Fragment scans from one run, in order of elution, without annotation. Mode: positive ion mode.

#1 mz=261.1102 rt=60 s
strong (>30%): 102.9970 170.2422 232.9351

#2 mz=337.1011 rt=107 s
strong (>30%): 337.1062
medium (5-30%): 96.1433 110.6961 155.5606 282.7576

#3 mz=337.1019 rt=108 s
strong (>30%): 337.1002
medium (5-30%): 291.0716 331.2198

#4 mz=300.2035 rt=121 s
strong (>30%): 283.1741
medium (5-30%): 126.5033 132.4853 133.0687 168.2319 203.3616

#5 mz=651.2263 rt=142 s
strong (>30%): 337.1065
medium (5-30%): 337.0611 338.1092
weak (<5%): 230.9967 246.0916 301.1620 334.3405 337.0085 339.1133 366.1375 392.0562 463.1514 479.9275 533.3068

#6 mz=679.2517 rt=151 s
strong (>30%): 337.0990 365.1339 366.1374
medium (5-30%): 221.0920 244.0997 338.1124 365.0640 421.1464 430.0436 659.0117
weak (<5%): 74.9557 127.8818 221.1445 228.1932 363.1786 364.9993 366.0840 367.0933 367.1337 367.1570 380.2534 519.3027 535.2388 595.8871 649.8049

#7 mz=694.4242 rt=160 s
strong (>30%): 694.4192
medium (5-30%): 190.1306 421.2158 426.2805 515.3438
weak (<5%): 110.0530 157.0503 177.0962 185.0552 192.1161 234.1710 267.1496 291.1714 322.1635 325.2278 339.1880 351.1258 359.0540 365.1410 381.1046 396.2579 423.1556 465.1796 467.7484 470.2865 514.2886 514.3320 573.3712

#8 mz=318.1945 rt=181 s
strong (>30%): 89.0633 133.0851 177.1123
medium (5-30%): 89.0292 90.0577 91.0794 105.0202 106.0373 115.0816 117.0828 131.0732 134.0994 149.0497 150.0670 151.1042 155.1070 175.0961 177.0830 178.1042 178.1202 199.1310 200.1305 221.1129 221.1446 239.1558 265.1583 283.1694 307.1308

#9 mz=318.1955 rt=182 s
strong (>30%): 89.0595 133.0874 177.1073
medium (5-30%): 90.0645 106.0439 122.0037 138.0222 149.0587 150.0514 150.0684 181.0294 187.9928 191.0694 211.1165 221.1443 245.1411 257.2217 264.9491 265.1163 265.1725 275.0671 280.1436 283.1375 286.1448 286.7272 292.3308 301.1534 313.1817

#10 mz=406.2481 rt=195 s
strong (>30%): 89.0561 133.0850 177.1132
medium (5-30%): 87.0374 87.0475 90.0604 97.0650 107.0759 118.1018 134.0929 155.1029 163.0878 175.1051 186.0923 199.1288 208.0345 219.1167 222.1427 225.0864 239.1356 243.1581 283.1632 303.1001 309.1799 327.1826 335.2014 371.2254 384.2384

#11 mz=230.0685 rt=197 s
strong (>30%): 105.0324 150.0616 215.0200 230.0695
medium (5-30%): 100.9933 104.9996 106.0268 149.0574 160.9537 160.9875 163.0187 178.9981 180.0013 181.0041 181.0363 196.9992 197.9944 204.0284 207.0511 211.0884 212.0977 213.0998 214.9420
weak (<5%): 121.0563 143.0988 145.0193 151.0028 161.9891

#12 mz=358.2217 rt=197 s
strong (>30%): 163.0732 358.2224
medium (5-30%): 105.0171 125.0681 131.0617 192.1421 227.1707 241.1413 266.1385 285.1249 322.1832 356.2842
weak (<5%): 100.0636 194.1620 207.0557 209.1318 233.0794 255.0460 281.1194 281.1726 298.1101 315.0464 321.1390 329.1190 341.1269 344.3753 355.1044 356.0851

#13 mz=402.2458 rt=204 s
strong (>30%): 95.0914 151.0142 163.0710 164.0812 179.0951 214.1396 234.0835 366.1937 402.2508
medium (5-30%): 89.0503 90.0521 133.0705 180.0714 190.1032 208.1223 209.0806 209.1233 213.1106 233.0670 247.0882 248.0444 262.1534 268.0656 270.1137 301.0960 365.1814 381.0204 384.1470

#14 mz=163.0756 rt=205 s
strong (>30%): 105.0342 163.0783
medium (5-30%): 105.0706 121.0360
weak (<5%): 148.8404

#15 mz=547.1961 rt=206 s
strong (>30%): 337.1049
medium (5-30%): 233.0768 338.1081
weak (<5%): 118.0781 156.0669 172.1387 199.0292 232.1593 234.0859 251.0862 267.9985 296.1278 304.0982 335.1802 336.1388 336.9859 337.0410 338.0621 339.1068 365.1333 447.1371 454.9352

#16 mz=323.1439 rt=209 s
strong (>30%): 323.1425
medium (5-30%): 107.0229 125.0732 163.1409 176.1173 177.0617 181.0541 184.1095 197.1208 207.9257 215.1273 216.1157 231.0266 260.1669 264.1783 265.2377 285.2880 303.0295 305.1237 305.1764 305.2113 307.1522 321.0821 321.1290 321.2127
weak (<5%): 238.0044 259.2031 321.3040

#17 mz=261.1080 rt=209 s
strong (>30%): 261.1053
medium (5-30%): 233.0628 257.9338
weak (<5%): 200.9983

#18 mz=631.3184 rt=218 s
strong (>30%): 98.9849 211.1071 421.2116
medium (5-30%): 116.9902 133.0889 149.0622 177.1108 183.0922 193.1070 212.1162 213.1123 221.1351 265.1655 293.1857 337.1006 383.2144 421.1468 422.2186
weak (<5%): 157.0942 171.1200 178.1287 206.1214 215.0646 265.0972 292.2133 338.1090 423.1989 496.2523

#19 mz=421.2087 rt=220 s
strong (>30%): 98.9824 149.0611 211.0741 211.1030
medium (5-30%): 89.0456 105.0218 105.0337 107.0515 116.9990 161.0605 171.0561 173.0684 180.9904 189.0307 193.1232 217.0862 223.0844 233.0818 235.0901 237.0531 247.9271 275.0727 275.1546 293.1195 329.1621 371.2350 375.2188 419.2332

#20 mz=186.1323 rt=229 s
strong (>30%): 163.1127 186.1310
medium (5-30%): 121.0659 123.0822 145.0946 146.1113 163.9340 164.0381 164.1795 181.0654 181.1241 182.1178
weak (<5%): 182.0491

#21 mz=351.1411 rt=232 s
strong (>30%): 291.1161 351.1374
medium (5-30%): 155.0955 170.1557 183.0782 183.0976 187.0895 195.1248 211.0812 215.9073 253.1849 260.8279 263.1854 267.7499 292.1043 292.9987 301.1514 302.2318 305.1625 308.2027 331.2215 334.1661 337.3497 349.1454 349.1783 349.2038

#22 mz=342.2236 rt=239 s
strong (>30%): 163.0757 342.2248
weak (<5%): 101.0453 105.0054 105.0333 106.0040 163.0387 163.1352 164.0744 173.0744 201.0648 210.0221 265.2540 269.0965 273.1868 291.2053 296.1156 299.1529 305.1388 323.1508 325.1163 339.9894

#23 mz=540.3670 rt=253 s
strong (>30%): 170.1547
medium (5-30%): 133.0854 160.9932 171.1289 213.1529 259.1041 265.1241 365.0979 383.2256
weak (<5%): 103.0761 117.8738 132.0673 163.0826 168.1038 171.1523 177.1115 179.0636 261.0848 294.0398 311.0589 316.2263 318.0738 330.9576 350.3066 455.2027 480.4150 505.2722 537.3137

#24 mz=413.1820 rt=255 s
strong (>30%): 149.0620
medium (5-30%): 89.0602 95.0539 105.0339 115.0337 148.1093 149.0227 150.0677 175.0999 189.1267 193.0875 194.0931 203.0623 203.0916 211.1003 233.0518 235.1376 247.1153 248.1136 271.1472 295.1523 307.1194 308.1263 331.2011 377.2398 377.2701 388.2014 397.2002

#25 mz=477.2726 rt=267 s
strong (>30%): 98.9854
medium (5-30%): 116.9963 163.0781 239.1346
weak (<5%): 257.1461 267.1174

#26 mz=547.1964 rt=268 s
strong (>30%): 337.1009
medium (5-30%): 182.0910 187.0000 231.0782 233.0396 233.0725 234.0878 236.0759 261.1195 268.1674 275.0671 303.1205 317.9396 320.9908 335.1970 337.0245 337.0662 337.1529 338.0915 339.0677 431.3091 506.2442 525.1628 545.2974
weak (<5%): 170.1222 265.1720 267.0962 319.1501

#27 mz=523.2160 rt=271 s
strong (>30%): 110.0341 149.0986 159.0685 201.1112 227.1053 240.1826 262.1100 281.1367 283.1678 321.1120 391.1722 403.1588 404.1619 407.0118 463.1721 463.2056
medium (5-30%): 163.0750 233.0384 234.9581 243.1596 259.0332 302.0246 313.0671 344.1662 349.2026 381.2528 393.2460 424.2990

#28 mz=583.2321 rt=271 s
strong (>30%): 523.2191 583.2396
medium (5-30%): 81.0302 111.0687 121.1068 133.0820 136.0474 149.0609 163.0721 181.0620 183.1138 210.1522 215.1178 227.1453 253.1461 282.1009 283.1365 323.0415 337.1092 338.1871 343.1490 403.1319 441.1464 463.0834 463.1940 523.1517 524.2194 555.4039

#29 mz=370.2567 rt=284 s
strong (>30%): 233.0835 370.2513
medium (5-30%): 95.0490 132.1031 143.1001 147.0711 150.0680 153.0816 161.1341 169.0540 181.1176 193.0406 197.1148 204.9952 219.0685 225.1742 227.1126 234.0700 269.1458 277.1978 278.2159 294.7307 331.0703 336.7118 351.2646 353.2535 355.2111 368.1853

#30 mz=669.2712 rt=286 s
strong (>30%): 669.2727
medium (5-30%): 99.0393 116.0629 169.1060 169.1361 182.0652 185.0895 219.1275 227.1443 231.0854 233.1585 261.1613 323.1873 337.1038 339.1227 353.1117 355.2573 359.2249 369.1786 387.1375 389.6691 490.2427 549.2402 557.1948 609.2423 609.2722 610.2360 667.2605

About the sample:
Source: Homo sapiens
Mass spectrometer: maXis
Preparation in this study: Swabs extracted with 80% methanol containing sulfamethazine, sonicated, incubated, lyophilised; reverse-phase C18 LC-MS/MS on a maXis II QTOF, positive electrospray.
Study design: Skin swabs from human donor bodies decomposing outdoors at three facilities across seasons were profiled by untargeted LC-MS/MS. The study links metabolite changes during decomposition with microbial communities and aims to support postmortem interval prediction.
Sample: method: reverse phase C18, positive ESI, maXis II; material: skin swab; clinical group: deceased; treatment: decomposition of donor body outdoors; extract: 80% methanol
Project: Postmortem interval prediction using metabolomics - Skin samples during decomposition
